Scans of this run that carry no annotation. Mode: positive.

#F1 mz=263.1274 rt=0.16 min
95.085|18.0,
147.080|17.9,
147.116|17.5,
161.095|29.4,
161.131|21.1,
175.074|23.9,
175.111|29.0,
179.033|46.2,
185.095|21.7,
185.132|17.6,
189.090|37.5,
189.126|28.3,
189.163|22.4,
199.110|18.7,
203.069|46.4,
203.106|87.7,
203.142|38.4,
217.085|23.7,
217.122|89.4,
217.157|17.6,
221.116|21.1,
231.100|23.2,
235.132|21.1,
245.079|32.9,
245.115|100.0,
245.152|49.8,
245.189|18.9,
245.225|27.9

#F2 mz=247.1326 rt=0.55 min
143.086|3.4,
145.100|7.8,
159.080|5.0,
159.117|7.5,
163.075|4.0,
173.095|9.5,
173.132|8.8,
177.090|3.5,
187.075|9.0,
187.111|15.3,
187.147|12.8,
201.090|11.0,
201.126|13.9,
201.163|8.4,
203.106|5.4,
205.085|7.2,
205.120|6.2,
211.112|3.7,
215.070|3.4,
215.106|6.6,
219.064|6.1,
219.099|8.7,
219.136|9.6,
229.050|3.8,
229.084|13.2,
229.121|17.1,
229.156|8.3,
247.130|100.0

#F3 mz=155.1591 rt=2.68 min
91.054|15.3,
92.060|26.6,
93.066|1.4,
121.098|72.0,
155.158|100.0

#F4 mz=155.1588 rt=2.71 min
91.054|14.9,
92.060|26.0,
121.097|70.1,
131.973|1.5,
155.158|100.0

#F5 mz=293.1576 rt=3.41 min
105.033|3.6,
153.110|2.2,
171.120|93.2,
172.124|6.3,
275.146|5.5,
293.157|100.0

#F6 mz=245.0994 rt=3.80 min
106.131|0.5,
147.116|0.8,
151.200|0.6,
157.101|1.0,
171.080|0.8,
175.111|1.0,
185.095|1.9,
185.132|1.7,
189.127|0.8,
199.111|1.3,
199.148|0.9,
203.106|2.2,
213.093|1.0,
217.122|1.8,
217.158|0.7,
221.009|0.6,
227.106|1.8,
227.143|1.7,
245.098|100.0

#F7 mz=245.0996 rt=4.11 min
129.923|0.5,
157.101|0.8,
161.061|0.5,
171.117|1.1,
175.075|0.5,
185.095|2.0,
185.132|1.2,
199.112|1.4,
203.106|2.1,
203.143|0.7,
213.092|0.9,
217.120|1.7,
217.159|0.9,
227.106|2.8,
227.143|1.2,
245.098|100.0

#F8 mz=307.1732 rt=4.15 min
185.136|100.0,
186.139|8.0,
307.172|69.4

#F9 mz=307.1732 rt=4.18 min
185.136|100.0,
186.139|7.5,
307.173|78.0

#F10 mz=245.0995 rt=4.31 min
157.101|0.7,
169.103|0.7,
171.080|0.9,
171.117|0.7,
173.096|0.7,
185.095|1.6,
185.132|1.3,
189.090|1.0,
199.111|1.3,
199.148|0.9,
203.107|1.3,
213.094|1.1,
217.121|1.6,
227.106|2.0,
227.143|1.4,
245.099|100.0

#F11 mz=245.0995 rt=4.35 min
145.101|0.8,
157.101|1.0,
159.080|0.5,
171.117|0.9,
174.207|0.5,
185.096|1.7,
185.133|1.1,
189.092|1.1,
199.112|1.2,
199.147|1.1,
203.087|0.5,
203.104|1.9,
213.092|1.2,
217.119|1.8,
217.159|1.0,
227.070|0.7,
227.105|2.6,
227.141|2.1,
245.098|100.0

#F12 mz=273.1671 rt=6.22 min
213.127|0.8,
227.143|0.6,
227.178|0.9,
241.124|0.9,
255.138|3.5,
255.173|6.5,
273.165|100.0

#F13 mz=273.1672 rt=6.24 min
213.127|1.0,
227.179|1.0,
241.123|0.8,
255.137|3.0,
255.173|5.9,
255.211|0.6,
273.165|100.0

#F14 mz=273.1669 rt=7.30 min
213.091|0.6,
213.128|0.9,
227.177|1.2,
241.123|0.9,
255.138|3.1,
255.173|5.8,
273.165|100.0

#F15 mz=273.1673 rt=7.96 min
185.132|0.7,
213.090|0.6,
213.127|1.0,
227.144|0.5,
227.180|1.2,
241.124|0.6,
245.154|0.5,
255.138|2.7,
255.173|5.1,
273.165|100.0

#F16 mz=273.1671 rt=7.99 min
213.091|0.9,
213.128|0.9,
227.180|0.8,
245.153|0.6,
255.137|3.1,
255.173|5.2,
273.165|100.0

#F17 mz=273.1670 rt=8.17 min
159.116|0.5,
199.112|0.5,
213.128|0.8,
227.179|1.1,
241.125|1.0,
245.155|0.7,
255.100|0.6,
255.138|2.7,
255.173|5.7,
273.165|100.0

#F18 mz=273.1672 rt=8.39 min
213.126|0.9,
227.141|0.6,
227.179|1.0,
241.122|1.1,
255.137|2.7,
255.173|5.5,
273.165|100.0

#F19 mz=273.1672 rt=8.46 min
145.099|0.7,
213.126|0.6,
227.141|0.6,
227.178|0.9,
241.123|0.8,
245.116|0.7,
255.138|3.0,
255.173|5.5,
273.165|100.0

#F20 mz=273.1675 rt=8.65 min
157.101|0.5,
213.128|0.9,
213.163|0.6,
227.106|0.6,
227.143|1.0,
227.180|0.9,
241.125|0.7,
245.155|0.5,
255.138|2.6,
255.173|5.3,
273.165|100.0

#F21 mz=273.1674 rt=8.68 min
125.877|0.6,
213.127|0.8,
227.143|0.6,
227.178|1.0,
231.137|0.8,
241.123|0.7,
255.137|3.0,
255.173|5.2,
273.165|100.0

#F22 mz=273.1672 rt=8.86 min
199.111|0.6,
213.090|0.6,
213.126|1.3,
227.141|0.8,
227.177|0.7,
241.122|1.0,
255.138|2.8,
255.174|6.7,
255.210|0.8,
273.165|100.0

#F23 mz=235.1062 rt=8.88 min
111.053|19.8,
151.039|50.0,
152.042|2.7,
235.106|100.0

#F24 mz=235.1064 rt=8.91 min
111.053|16.5,
151.038|45.8,
235.105|100.0

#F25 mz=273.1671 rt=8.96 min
159.117|0.6,
213.127|0.9,
213.163|0.6,
227.105|0.6,
227.178|1.3,
231.137|0.6,
237.164|0.6,
241.122|0.7,
245.153|0.7,
245.188|0.7,
255.137|3.5,
255.173|5.5,
273.165|100.0

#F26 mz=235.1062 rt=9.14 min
86.096|2.7,
111.053|16.6,
151.038|48.2,
161.095|1.0,
161.132|1.7,
175.075|1.0,
175.111|1.6,
175.148|1.5,
189.127|1.2,
207.136|1.2,
217.086|1.1,
217.121|1.6,
217.158|1.3,
235.106|100.0

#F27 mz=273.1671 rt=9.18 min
109.944|0.7,
213.127|1.0,
227.107|0.6,
227.143|0.8,
241.125|0.9,
241.160|0.6,
255.101|0.7,
255.137|3.5,
255.173|6.7,
273.165|100.0

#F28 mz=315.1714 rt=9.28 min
114.961|4.1,
153.102|4.3,
154.108|49.3,
155.112|3.7,
170.085|89.6,
171.089|6.9,
181.086|2.3,
186.165|4.4,
315.171|100.0

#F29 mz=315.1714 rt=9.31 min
114.961|2.7,
153.102|3.0,
154.108|32.6,
170.085|64.1,
171.088|1.4,
181.086|1.7,
186.164|2.7,
283.113|1.7,
315.170|100.0

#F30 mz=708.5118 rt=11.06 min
54.933|2.4,
55.029|4.2,
72.014|2.4,
138.168|2.5,
167.978|2.6,
186.961|2.6,
208.978|2.5,
222.920|2.3,
227.198|6.5,
358.706|2.6,
381.767|2.9,
381.843|2.9,
433.722|2.6,
439.198|11.8,
495.263|98.5,
526.962|2.6,
551.325|100.0,
607.387|35.0,
701.073|2.4

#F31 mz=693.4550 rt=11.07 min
61.932|1.6,
69.975|1.8,
119.844|1.8,
129.093|2.1,
178.966|1.7,
189.112|4.5,
211.093|23.6,
227.126|11.8,
249.106|3.3,
298.841|1.8,
314.308|1.9,
370.100|2.0,
384.135|1.8,
437.212|31.2,
459.420|1.7,
483.366|7.6,
505.348|54.0,
509.156|1.8,
519.360|2.1,
551.287|1.9,
552.524|4.4,
558.882|1.9,
693.461|100.0

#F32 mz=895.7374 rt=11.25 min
303.229|8.2,
317.244|17.6,
318.245|2.2,
319.223|4.1,
321.239|100.0,
322.243|13.6,
597.482|66.3,
598.486|18.2,
601.477|76.8,
602.481|22.1,
613.477|2.4,
895.733|47.7

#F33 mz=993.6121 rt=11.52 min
72.088|1.2,
81.914|1.2,
90.938|1.2,
112.978|1.4,
137.175|1.2,
147.064|1.4,
201.112|3.6,
212.015|1.2,
271.838|1.2,
313.237|8.6,
314.241|1.3,
401.214|4.0,
481.275|19.0,
482.277|3.2,
533.742|1.3,
535.321|16.1,
536.321|3.8,
542.140|1.3,
547.289|1.2,
576.176|1.2,
650.875|1.3,
681.376|9.1,
682.375|3.8,
735.414|4.3,
736.411|1.8,
744.938|1.4,
881.463|3.3,
993.605|100.0

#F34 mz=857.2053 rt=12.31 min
83.971|3.3,
99.059|3.6,
115.050|3.8,
136.028|3.9,
158.965|3.6,
183.024|3.3,
198.973|10.6,
220.909|3.4,
233.938|3.4,
255.177|3.7,
265.316|4.2,
283.017|15.6,
334.784|3.6,
419.004|3.8,
474.494|4.0,
603.412|3.4,
725.339|3.5,
857.201|100.0

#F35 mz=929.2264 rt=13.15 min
56.997|3.3,
62.079|3.4,
161.069|4.5,
242.120|4.9,
247.236|3.9,
256.006|4.2,
283.262|13.2,
287.179|4.4,
309.278|18.4,
325.749|4.2,
326.350|4.4,
343.053|4.0,
354.383|4.4,
522.705|3.8,
543.812|4.2,
686.975|4.0,
757.581|4.2,
929.219|100.0

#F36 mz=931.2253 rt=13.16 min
281.245|5.1,
283.262|64.5,
284.265|5.9,
307.262|6.4,
309.277|100.0,
310.281|11.4,
311.293|20.5,
931.216|10.3

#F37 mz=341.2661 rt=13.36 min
340.085|5.8,
340.391|1.6,
341.015|0.6,
341.092|65.8,
341.161|1.3,
341.189|1.3,
341.199|1.2,
341.231|5.1,
341.264|100.0,
341.340|0.7,
341.395|0.8

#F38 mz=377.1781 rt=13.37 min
376.082|3.6,
377.084|27.0,
377.177|100.0,
377.222|6.0,
377.267|1.7

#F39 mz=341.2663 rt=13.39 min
340.085|7.2,
340.392|1.6,
341.015|0.6,
341.092|89.0,
341.160|0.9,
341.180|1.2,
341.232|5.5,
341.264|100.0,
341.296|1.6,
341.340|1.0,
341.360|0.5,
341.394|0.8

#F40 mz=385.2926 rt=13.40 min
384.133|3.8,
385.143|100.0,
385.218|1.4,
385.291|64.4

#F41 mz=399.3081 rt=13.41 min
199.071|1.3,
385.142|0.9,
399.307|100.0

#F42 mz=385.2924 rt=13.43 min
384.134|4.4,
385.143|100.0,
385.291|73.7,
385.353|0.8,
385.380|0.7

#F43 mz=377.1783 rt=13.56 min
80.947|0.7,
377.177|100.0

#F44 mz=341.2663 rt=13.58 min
340.085|1.9,
341.093|21.4,
341.159|1.2,
341.186|1.1,
341.198|0.8,
341.233|6.0,
341.265|100.0,
341.298|1.3,
341.316|1.4,
341.339|0.9,
341.385|0.7

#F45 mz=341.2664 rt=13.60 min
340.085|2.0,
341.092|18.3,
341.160|1.1,
341.190|1.5,
341.199|1.4,
341.230|5.7,
341.264|100.0,
341.340|0.7,
341.395|0.8

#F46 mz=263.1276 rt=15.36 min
95.085|19.9,
133.100|25.4,
135.115|23.3,
149.132|20.6,
161.095|26.8,
175.074|22.9,
175.111|39.4,
179.033|31.9,
185.095|24.8,
185.131|21.2,
189.090|23.3,
189.127|28.3,
199.146|18.1,
203.069|30.1,
203.106|100.0,
203.142|43.8,
217.084|24.7,
217.121|95.5,
217.159|38.4,
221.115|19.9,
231.100|22.6,
231.136|31.7,
235.132|23.8,
245.079|20.2,
245.116|99.0,
245.152|72.8,
245.189|25.9,
245.225|28.7

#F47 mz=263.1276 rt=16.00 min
95.085|16.1,
109.100|17.8,
119.085|18.8,
147.116|17.4,
157.101|16.2,
159.079|17.5,
161.095|21.3,
175.074|22.6,
175.111|20.3,
179.033|35.6,
189.090|30.7,
189.127|20.7,
189.163|27.4,
199.111|23.7,
203.068|33.3,
203.106|100.0,
203.142|29.8,
203.178|18.0,
217.084|35.1,
217.121|85.0,
217.158|28.6,
227.106|20.6,
231.101|22.1,
235.111|19.2,
245.079|17.7,
245.115|93.7,
245.152|53.4,
245.224|20.7

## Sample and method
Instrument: LTQ Orbitrap Elite
Run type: blank
Data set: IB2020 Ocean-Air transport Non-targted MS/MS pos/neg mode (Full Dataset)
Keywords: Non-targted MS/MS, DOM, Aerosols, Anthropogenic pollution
